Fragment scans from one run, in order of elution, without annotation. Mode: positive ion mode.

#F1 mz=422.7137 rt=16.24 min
peak_list <- data.frame(mz_array = c(134.154, 135.148, 148.154, 180.114, 182.149, 194.081, 195.098, 196.074, 210.062, 239.118, 260.230, 274.234, 294.260, 296.199, 308.207, 320.172, 322.265, 323.250, 336.269, 337.233, 338.294, 339.318, 350.224, 351.307, 352.293, 377.214, 378.353, 392.386),
  intensity_array = c(48, 4, 15, 3, 5, 11, 11, 7, 5, 5, 17, 14, 4, 16, 4, 3, 8, 3, 100, 47, 14, 4, 11, 6, 4, 3, 4, 4))

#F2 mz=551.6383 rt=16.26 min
peak_list <- data.frame(mz_array = c(213.022, 253.186, 270.166, 272.214, 294.264, 296.146, 312.275, 313.039, 314.178, 371.241, 383.678, 384.650, 394.066, 396.286, 397.303, 408.378, 451.195, 460.354, 462.316, 463.404, 465.139, 465.348, 481.400, 495.336, 505.234, 507.062, 507.472, 511.260, 529.896, 532.378, 533.230, 533.410, 534.473, 535.325, 549.366, 549.549),
  intensity_array = c(15, 16, 19, 23, 44, 34, 24, 37, 17, 14, 14, 18, 20, 23, 30, 14, 15, 18, 21, 44, 33, 18, 14, 16, 39, 24, 26, 56, 18, 80, 22, 15, 100, 29, 62, 38))

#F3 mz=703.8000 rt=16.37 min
peak_list <- data.frame(mz_array = c(263.074, 285.060, 377.160, 419.179, 420.161, 569.319, 570.283, 571.158, 643.432, 685.298),
  intensity_array = c(12, 5, 3, 64, 30, 100, 29, 8, 3, 7))

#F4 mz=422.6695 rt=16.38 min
peak_list <- data.frame(mz_array = c(134.151, 135.023, 148.138, 162.200, 170.080, 195.147, 196.113, 266.100, 274.185, 296.245, 297.265, 322.214, 336.236, 337.252, 338.273, 350.269, 351.307, 377.022, 377.419),
  intensity_array = c(65, 4, 13, 5, 4, 4, 5, 3, 6, 22, 6, 7, 100, 58, 12, 6, 5, 6, 4))

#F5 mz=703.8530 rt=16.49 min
peak_list <- data.frame(mz_array = c(197.053, 263.111, 264.053, 346.960, 353.148, 356.147, 392.150, 400.334, 419.123, 420.132, 421.231, 429.210, 440.334, 443.491, 459.146, 521.554, 525.294, 526.429, 554.367, 569.331, 570.307, 571.320, 627.334, 642.026, 656.553, 658.179, 667.241, 681.754, 685.472, 686.278, 686.861, 687.897, 693.459, 695.185, 701.398, 701.721),
  intensity_array = c(5, 21, 7, 7, 4, 4, 5, 4, 73, 34, 5, 4, 4, 9, 4, 5, 14, 6, 9, 100, 27, 16, 8, 7, 7, 8, 5, 4, 7, 6, 7, 4, 4, 6, 14, 18))

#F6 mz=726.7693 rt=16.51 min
peak_list <- data.frame(mz_array = c(413.199, 543.244, 561.296, 663.268, 680.642, 681.342, 682.012, 682.419, 683.346, 724.527),
  intensity_array = c(5, 4, 6, 5, 4, 100, 11, 43, 7, 9))

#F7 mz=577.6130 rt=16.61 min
peak_list <- data.frame(mz_array = c(195.042, 229.210, 239.209, 266.205, 280.191, 301.030, 311.365, 316.151, 323.386, 325.147, 418.317, 430.709, 434.395, 442.835, 449.336, 452.422, 458.522, 463.117, 481.272, 503.553, 515.965, 516.276, 518.496, 531.172, 531.971, 533.289, 535.248, 541.160, 542.709, 557.506, 558.553, 560.255, 560.449, 561.261, 564.116, 575.419),
  intensity_array = c(9, 6, 5, 5, 6, 7, 7, 11, 7, 6, 8, 6, 8, 5, 6, 5, 8, 8, 5, 8, 5, 6, 9, 5, 7, 5, 6, 10, 6, 10, 5, 10, 8, 5, 6, 100))

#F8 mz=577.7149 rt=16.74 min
peak_list <- data.frame(mz_array = c(195.054, 255.093, 265.224, 271.171, 303.039, 311.383, 323.186, 333.178, 342.764, 351.273, 359.397, 375.350, 394.268, 408.746, 421.241, 433.278, 452.411, 465.209, 475.242, 476.241, 477.380, 497.274, 519.366, 521.314, 531.409, 532.428, 533.325, 540.426, 550.304, 557.458, 557.893, 558.328, 560.151, 560.522, 561.348, 575.375),
  intensity_array = c(11, 6, 8, 8, 6, 6, 12, 6, 5, 6, 8, 6, 5, 8, 5, 11, 6, 7, 9, 6, 10, 8, 8, 7, 15, 6, 5, 8, 7, 6, 6, 8, 5, 8, 8, 100))

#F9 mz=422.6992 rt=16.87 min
peak_list <- data.frame(mz_array = c(134.143, 148.124, 296.206, 322.263, 323.223, 336.257, 337.244, 338.237, 350.278, 351.269),
  intensity_array = c(3, 9, 6, 10, 3, 100, 27, 4, 11, 7))

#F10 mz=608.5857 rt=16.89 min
peak_list <- data.frame(mz_array = c(242.928, 251.179, 268.892, 285.080, 295.023, 301.022, 309.178, 311.170, 325.303, 327.341, 335.116, 339.106, 361.333, 377.272, 397.180, 454.328, 458.960, 463.218, 475.213, 481.147, 482.150, 493.280, 505.178, 513.179, 518.803, 519.483, 523.178, 545.147, 547.577, 551.210, 571.335, 572.397, 576.366, 590.243, 591.522, 597.772),
  intensity_array = c(78, 27, 76, 46, 72, 38, 28, 100, 32, 90, 39, 59, 28, 46, 50, 55, 35, 36, 56, 53, 40, 80, 85, 57, 89, 75, 31, 46, 61, 66, 39, 64, 38, 62, 77, 87))

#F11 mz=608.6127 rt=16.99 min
peak_list <- data.frame(mz_array = c(265.170, 268.941, 284.921, 300.350, 327.248, 335.093, 339.248, 342.184, 354.435, 355.000, 361.268, 362.836, 387.387, 427.304, 454.400, 464.294, 479.213, 492.293, 519.391, 523.202, 547.344, 551.256, 552.260, 556.805, 561.228, 571.348, 575.308, 576.445, 581.147, 589.357, 590.239, 590.497, 591.247, 591.433, 592.570, 606.418),
  intensity_array = c(11, 12, 22, 16, 18, 15, 17, 10, 77, 100, 15, 10, 10, 10, 10, 17, 10, 13, 35, 10, 19, 71, 13, 23, 10, 28, 11, 15, 11, 11, 15, 15, 11, 11, 24, 63))

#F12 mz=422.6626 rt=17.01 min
peak_list <- data.frame(mz_array = c(134.133, 148.152, 195.095, 296.199, 297.158, 322.262, 323.297, 336.271, 337.252, 338.249, 350.227, 351.314, 364.295, 377.074),
  intensity_array = c(3, 10, 12, 20, 6, 11, 4, 100, 28, 4, 9, 8, 3, 7))

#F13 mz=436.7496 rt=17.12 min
peak_list <- data.frame(mz_array = c(134.141, 148.150, 176.098, 190.182, 195.121, 239.163, 296.205, 310.247, 322.335, 336.264, 337.270, 338.271, 350.294, 351.286, 352.270, 364.308, 365.151, 379.297, 391.059, 391.342, 406.451, 418.418),
  intensity_array = c(35, 13, 4, 3, 7, 5, 5, 4, 5, 43, 27, 6, 100, 37, 7, 10, 4, 3, 9, 4, 4, 8))

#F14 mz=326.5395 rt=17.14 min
peak_list <- data.frame(mz_array = c(186.225, 187.198, 284.284),
  intensity_array = c(100, 15, 3))

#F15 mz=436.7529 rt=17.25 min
peak_list <- data.frame(mz_array = c(134.099, 148.140, 149.176, 195.072, 239.101, 296.256, 310.299, 322.209, 323.253, 336.249, 337.234, 338.262, 350.308, 351.290, 352.328, 364.279, 390.979, 391.291, 408.344, 418.363, 421.344),
  intensity_array = c(22, 15, 4, 14, 6, 4, 4, 8, 5, 75, 29, 9, 100, 36, 4, 9, 8, 5, 3, 4, 4))

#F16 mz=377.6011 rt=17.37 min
peak_list <- data.frame(mz_array = c(155.060, 183.106, 185.113, 195.092, 197.086, 199.163, 209.111, 210.119, 211.148, 213.161, 223.139, 225.224, 227.169, 237.170, 239.145, 251.182, 252.166, 253.168, 254.262, 265.136, 269.196, 279.181, 283.250, 284.208, 293.186, 294.179, 295.181, 297.212, 305.220, 307.206, 308.207, 309.348, 311.279, 321.177, 335.262),
  intensity_array = c(5, 11, 8, 4, 6, 4, 9, 3, 5, 12, 5, 4, 8, 8, 6, 41, 8, 25, 4, 6, 6, 5, 19, 4, 100, 19, 4, 20, 3, 22, 5, 3, 5, 4, 4))

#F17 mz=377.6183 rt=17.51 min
peak_list <- data.frame(mz_array = c(147.101, 155.083, 157.115, 159.108, 167.065, 169.156, 171.127, 183.118, 185.063, 194.976, 197.110, 199.148, 209.147, 211.149, 213.166, 223.108, 225.173, 227.165, 237.051, 237.261, 239.136, 251.171, 252.198, 253.157, 265.149, 267.196, 269.218, 283.290, 293.203, 294.183, 295.204, 297.187, 307.231, 311.250, 335.191),
  intensity_array = c(3, 5, 5, 6, 3, 5, 4, 10, 3, 4, 9, 6, 3, 5, 14, 4, 4, 5, 3, 4, 8, 33, 11, 25, 4, 5, 5, 19, 100, 15, 5, 11, 18, 8, 5))

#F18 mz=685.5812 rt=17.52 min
peak_list <- data.frame(mz_array = c(196.078, 268.897, 355.047, 356.022, 358.886, 360.295, 362.687, 375.260, 376.264, 428.478, 429.037, 429.987, 431.027, 432.005, 539.515, 608.272, 609.428, 612.381, 630.442, 637.329, 639.376, 639.885, 640.314, 641.309, 642.337, 643.326, 644.574, 648.577, 654.085, 662.621, 665.211, 666.572, 667.495, 668.642, 679.497, 683.384),
  intensity_array = c(7, 7, 18, 6, 6, 6, 8, 6, 5, 5, 100, 32, 29, 14, 5, 5, 4, 6, 5, 5, 4, 4, 72, 13, 7, 5, 5, 4, 4, 5, 6, 57, 22, 18, 6, 19))

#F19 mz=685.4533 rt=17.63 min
peak_list <- data.frame(mz_array = c(196.177, 282.304, 284.961, 355.015, 356.018, 357.048, 362.329, 365.014, 429.007, 430.047, 431.033, 616.570, 640.320, 641.282, 648.600, 649.629, 650.588, 653.485, 664.391, 664.854, 665.240, 666.631, 667.659, 668.605, 671.769, 673.237, 674.771, 680.357, 683.405),
  intensity_array = c(3, 4, 3, 24, 7, 3, 3, 3, 100, 42, 26, 4, 35, 10, 5, 5, 3, 3, 4, 6, 5, 73, 36, 29, 3, 4, 3, 5, 15))

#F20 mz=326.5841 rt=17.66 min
peak_list <- data.frame(mz_array = c(184.191, 186.236, 187.209, 232.892, 303.972, 304.820, 323.262),
  intensity_array = c(8, 100, 9, 7, 4, 3, 3))

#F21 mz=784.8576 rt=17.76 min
peak_list <- data.frame(mz_array = c(262.147, 448.365, 502.439, 503.238, 504.268, 520.272, 522.428, 523.378, 597.397, 599.408, 602.576, 652.241, 673.774, 725.991, 735.397, 737.053, 738.900, 739.214, 748.459, 750.491, 755.084, 762.444, 763.559, 763.760, 764.063, 764.318, 764.701, 765.488, 766.424, 766.961, 773.298, 774.394, 778.807, 779.549, 780.272, 780.587),
  intensity_array = c(25, 23, 58, 21, 40, 19, 40, 19, 19, 34, 27, 100, 20, 27, 28, 21, 21, 20, 21, 20, 37, 33, 30, 44, 25, 27, 53, 21, 32, 36, 29, 19, 37, 31, 41, 19))

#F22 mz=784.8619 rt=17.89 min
peak_list <- data.frame(mz_array = c(483.084, 502.222, 503.325, 520.251, 522.334, 526.334, 552.772, 566.116, 599.385, 601.334, 613.437, 615.211, 701.397, 710.460, 712.366, 717.147, 722.140, 722.447, 736.295, 737.276, 738.227, 739.360, 739.553, 743.429, 744.004, 753.460, 755.084, 759.823, 764.423, 764.988, 767.040, 779.084, 779.609, 780.389, 780.857, 782.354),
  intensity_array = c(17, 100, 18, 24, 27, 15, 15, 18, 40, 16, 18, 23, 29, 15, 15, 18, 16, 35, 43, 16, 23, 22, 19, 21, 22, 16, 28, 24, 33, 24, 18, 49, 24, 32, 36, 38))

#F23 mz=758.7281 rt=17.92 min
peak_list <- data.frame(mz_array = c(396.366, 465.026, 477.073, 491.712, 496.240, 502.918, 519.273, 563.586, 596.062, 607.054, 638.459, 661.387, 665.361, 672.246, 698.775, 702.493, 710.402, 711.392, 715.417, 716.136, 716.891, 717.547, 721.421, 725.382, 728.491, 734.965, 735.648, 737.194, 737.605, 738.181, 738.605, 739.596, 740.260, 740.564, 741.702, 742.899),
  intensity_array = c(30, 33, 76, 30, 60, 50, 57, 37, 36, 37, 36, 32, 30, 73, 35, 31, 86, 38, 39, 77, 44, 45, 32, 67, 52, 71, 44, 36, 64, 37, 69, 100, 62, 81, 32, 42))

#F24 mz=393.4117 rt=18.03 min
peak_list <- data.frame(mz_array = c(187.122, 199.046, 209.060, 211.051, 227.132, 241.131, 251.194, 253.135, 265.139, 267.150, 268.159, 269.149, 270.236, 283.196, 309.221, 335.260, 336.235, 375.278, 376.269),
  intensity_array = c(4, 4, 4, 8, 4, 6, 12, 4, 3, 23, 100, 38, 5, 3, 7, 15, 4, 9, 7))

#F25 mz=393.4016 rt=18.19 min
peak_list <- data.frame(mz_array = c(199.023, 211.090, 213.137, 214.044, 215.191, 225.145, 227.140, 239.126, 251.158, 253.129, 265.212, 267.166, 268.174, 269.174, 281.160, 291.092, 309.198, 323.219, 334.117, 335.226, 336.297, 348.371, 374.086, 375.269, 376.265, 377.279, 378.333),
  intensity_array = c(3, 8, 3, 4, 3, 5, 4, 4, 12, 3, 3, 21, 100, 50, 4, 4, 11, 6, 4, 14, 3, 3, 3, 9, 8, 5, 3))

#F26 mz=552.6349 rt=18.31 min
peak_list <- data.frame(mz_array = c(359.925, 361.891, 362.896, 454.246, 455.266, 469.716, 471.670, 472.856, 473.322, 473.958, 474.859, 475.353, 476.519, 477.458, 489.097, 490.346, 490.799, 491.402, 491.696, 492.076, 492.404, 492.876, 493.551, 494.184, 495.092, 495.832, 496.703, 498.270, 513.616, 514.929, 520.377, 521.667, 522.584, 522.889, 523.552, 523.998),
  intensity_array = c(18, 100, 11, 4, 11, 3, 6, 4, 8, 5, 3, 5, 3, 3, 5, 6, 9, 17, 5, 13, 6, 17, 11, 8, 7, 5, 3, 5, 5, 3, 4, 3, 8, 11, 20, 8))

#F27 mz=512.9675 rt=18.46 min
peak_list <- data.frame(mz_array = c(411.846, 435.205, 455.182, 471.679, 472.551, 473.696, 474.003, 474.339, 474.720, 476.834, 482.578, 484.038, 484.724, 485.144, 485.681, 485.963, 486.429, 486.801, 487.544, 488.483, 490.314, 490.877, 491.247, 491.694, 492.337, 493.301, 493.569, 493.950, 494.186, 494.658, 495.739, 496.931, 504.398, 504.969, 506.713, 507.013),
  intensity_array = c(29, 40, 100, 68, 35, 32, 37, 30, 32, 33, 30, 30, 40, 34, 44, 77, 66, 31, 44, 43, 38, 41, 59, 82, 56, 40, 40, 62, 29, 42, 45, 50, 36, 63, 50, 31))

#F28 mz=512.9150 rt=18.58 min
peak_list <- data.frame(mz_array = c(392.097, 435.253, 437.314, 438.200, 455.266, 471.680, 473.308, 473.803, 474.385, 475.338, 479.674, 484.655, 485.071, 486.056, 486.550, 487.335, 488.021, 488.694, 489.051, 489.719, 490.080, 491.013, 491.320, 492.696, 494.337, 494.730, 495.101, 496.148, 496.951, 497.801, 500.130, 502.070, 503.688, 505.200, 506.585, 508.413),
  intensity_array = c(44, 35, 27, 23, 100, 47, 29, 57, 22, 29, 23, 26, 61, 71, 69, 31, 44, 35, 40, 39, 31, 57, 27, 60, 41, 59, 53, 22, 47, 31, 21, 31, 26, 31, 22, 27))

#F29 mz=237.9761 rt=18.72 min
peak_list <- data.frame(mz_array = c(112.959, 118.070, 144.928, 159.992, 190.968, 192.033, 193.834, 194.865, 206.025, 207.032, 207.928, 213.838, 216.940, 218.008, 218.923, 221.024, 235.903),
  intensity_array = c(4, 7, 4, 4, 4, 9, 3, 3, 100, 15, 3, 9, 10, 21, 21, 4, 38))

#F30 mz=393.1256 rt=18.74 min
peak_list <- data.frame(mz_array = c(148.965, 155.071, 167.103, 171.018, 199.154, 209.175, 211.148, 223.083, 225.101, 249.165, 250.203, 251.229, 253.207, 265.153, 266.136, 267.112, 268.151, 269.133, 270.255, 278.797, 279.109, 291.153, 294.172, 297.250, 307.337, 309.200, 332.083, 335.168, 336.221, 347.870, 372.866, 375.349, 376.243, 377.325),
  intensity_array = c(7, 3, 6, 6, 8, 3, 8, 3, 4, 8, 5, 9, 5, 3, 5, 33, 100, 44, 7, 7, 4, 4, 3, 4, 3, 10, 7, 12, 4, 5, 3, 10, 11, 5))

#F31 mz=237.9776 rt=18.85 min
peak_list <- data.frame(mz_array = c(140.022, 156.928, 191.006, 192.084, 197.853, 206.045, 206.990, 212.911, 213.846, 214.962, 217.007, 217.962, 219.056, 235.991),
  intensity_array = c(3, 3, 7, 7, 3, 100, 6, 4, 9, 4, 6, 12, 4, 25))

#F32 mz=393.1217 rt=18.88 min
peak_list <- data.frame(mz_array = c(149.047, 171.086, 173.037, 197.162, 199.112, 200.100, 202.117, 211.097, 213.104, 215.146, 223.043, 227.119, 239.003, 241.148, 249.087, 250.152, 251.166, 265.165, 267.119, 268.161, 269.161, 270.173, 283.249, 291.205, 293.141, 297.145, 309.206, 335.225, 347.809, 349.170, 370.728, 373.250, 374.940, 375.330, 376.323, 379.221),
  intensity_array = c(7, 3, 7, 3, 9, 4, 4, 9, 10, 6, 7, 4, 3, 4, 6, 4, 16, 4, 26, 100, 48, 3, 10, 3, 3, 6, 7, 21, 4, 4, 3, 4, 4, 10, 11, 4))

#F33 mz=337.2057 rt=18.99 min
peak_list <- data.frame(mz_array = c(143.059, 189.057, 190.023, 203.064, 205.081, 206.112, 221.053, 231.031, 249.050, 267.034, 268.030, 275.889, 291.792, 292.737, 293.840, 318.168, 318.742),
  intensity_array = c(19, 60, 8, 5, 100, 9, 13, 22, 30, 66, 6, 3, 5, 4, 7, 3, 3))

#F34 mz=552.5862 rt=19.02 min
peak_list <- data.frame(mz_array = c(355.961, 359.892, 361.901, 387.303, 454.116, 464.266, 466.264, 472.906, 473.067, 474.017, 474.424, 475.089, 479.178, 486.881, 489.727, 490.523, 491.449, 492.050, 492.834, 493.099, 494.270, 494.478, 494.859, 495.997, 496.583, 506.762, 522.333, 523.354, 523.682, 529.114, 533.154, 533.854, 534.337, 540.303, 548.367, 550.535),
  intensity_array = c(6, 15, 100, 7, 8, 13, 10, 9, 7, 6, 10, 7, 7, 7, 7, 8, 13, 13, 14, 6, 7, 7, 8, 13, 6, 8, 9, 8, 17, 7, 9, 6, 6, 7, 7, 6))

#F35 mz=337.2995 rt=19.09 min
peak_list <- data.frame(mz_array = c(115.131, 143.044, 189.037, 190.042, 205.068, 206.091, 221.067, 222.159, 231.014, 232.073, 249.069, 249.804, 250.048, 267.078, 268.015, 303.298),
  intensity_array = c(4, 34, 96, 20, 100, 19, 8, 6, 25, 5, 34, 3, 8, 99, 11, 4))

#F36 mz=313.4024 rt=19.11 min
peak_list <- data.frame(mz_array = c(109.142, 110.133, 111.088, 123.081, 129.958, 135.173, 137.061, 148.054, 155.116, 164.053, 173.178, 191.178, 195.116, 199.022, 201.179, 216.272, 221.211, 230.866, 239.090, 239.223, 252.898, 253.167, 257.228, 257.959, 258.178, 276.267, 283.267, 285.203, 286.895, 294.209, 296.300, 298.209, 308.739),
  intensity_array = c(21, 9, 12, 25, 13, 16, 40, 19, 17, 43, 52, 17, 16, 23, 9, 22, 12, 25, 61, 12, 53, 7, 100, 17, 29, 5, 3, 16, 8, 18, 36, 17, 8))

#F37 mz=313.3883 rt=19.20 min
peak_list <- data.frame(mz_array = c(107.051, 109.051, 111.125, 116.991, 121.982, 123.024, 125.139, 127.117, 137.083, 149.990, 151.114, 153.147, 163.082, 165.206, 173.085, 180.085, 201.022, 209.821, 220.178, 238.809, 241.021, 257.308, 258.235, 265.239, 268.779, 282.869, 284.147, 286.866, 294.229, 294.928, 295.862, 296.303, 308.803, 309.897),
  intensity_array = c(5, 4, 11, 11, 5, 14, 12, 18, 6, 22, 4, 6, 5, 17, 18, 26, 13, 10, 7, 43, 4, 100, 23, 3, 30, 4, 8, 18, 18, 10, 14, 17, 4, 11))

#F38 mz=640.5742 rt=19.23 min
peak_list <- data.frame(mz_array = c(186.157, 196.121, 197.064, 214.084, 215.240, 314.240, 315.178, 327.022, 427.156, 445.334, 527.254, 529.179, 532.493, 547.273, 562.053, 564.244, 585.711, 594.709, 595.398, 597.490, 612.321, 619.527, 622.115, 623.741, 639.022),
  intensity_array = c(9, 100, 15, 42, 3, 3, 8, 5, 20, 5, 31, 6, 5, 9, 8, 7, 9, 3, 8, 5, 21, 8, 5, 14, 11))

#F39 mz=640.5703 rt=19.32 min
peak_list <- data.frame(mz_array = c(186.069, 196.178, 197.140, 214.118, 214.929, 321.106, 368.303, 427.125, 427.299, 428.325, 512.398, 527.257, 528.146, 528.328, 566.522, 569.040, 571.491, 576.072, 593.617, 603.658, 612.222, 612.479, 613.272, 617.053, 622.496, 629.116, 637.895),
  intensity_array = c(14, 100, 12, 27, 6, 6, 11, 6, 15, 8, 11, 40, 7, 14, 5, 3, 5, 6, 20, 7, 34, 6, 5, 9, 6, 8, 5))

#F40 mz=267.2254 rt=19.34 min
peak_list <- data.frame(mz_array = c(114.053, 114.988, 138.933, 142.972, 163.145, 174.960, 189.039, 189.942, 205.097, 206.076, 220.091, 221.083, 223.084, 226.053, 233.176, 240.084, 244.803, 245.741, 247.156, 247.305, 248.065, 249.132, 252.053, 253.178),
  intensity_array = c(5, 8, 5, 60, 5, 11, 100, 16, 76, 9, 17, 3, 6, 4, 8, 4, 6, 9, 5, 4, 30, 20, 4, 3))

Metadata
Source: Fungi
Acquired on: amaZon X
Preparation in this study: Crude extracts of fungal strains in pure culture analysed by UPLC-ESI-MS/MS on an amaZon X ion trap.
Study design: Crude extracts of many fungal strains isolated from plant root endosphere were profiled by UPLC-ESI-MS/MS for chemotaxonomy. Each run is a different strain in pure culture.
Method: UPLC-ESI-MS/MS, amaZon X
Setting: root endosphere isolate
Material: crude extract of pure fungal culture
Project: Metabolomics-based chemotaxonomy of root endophytic fungi - UPLC-ESI-MS/MS dataset
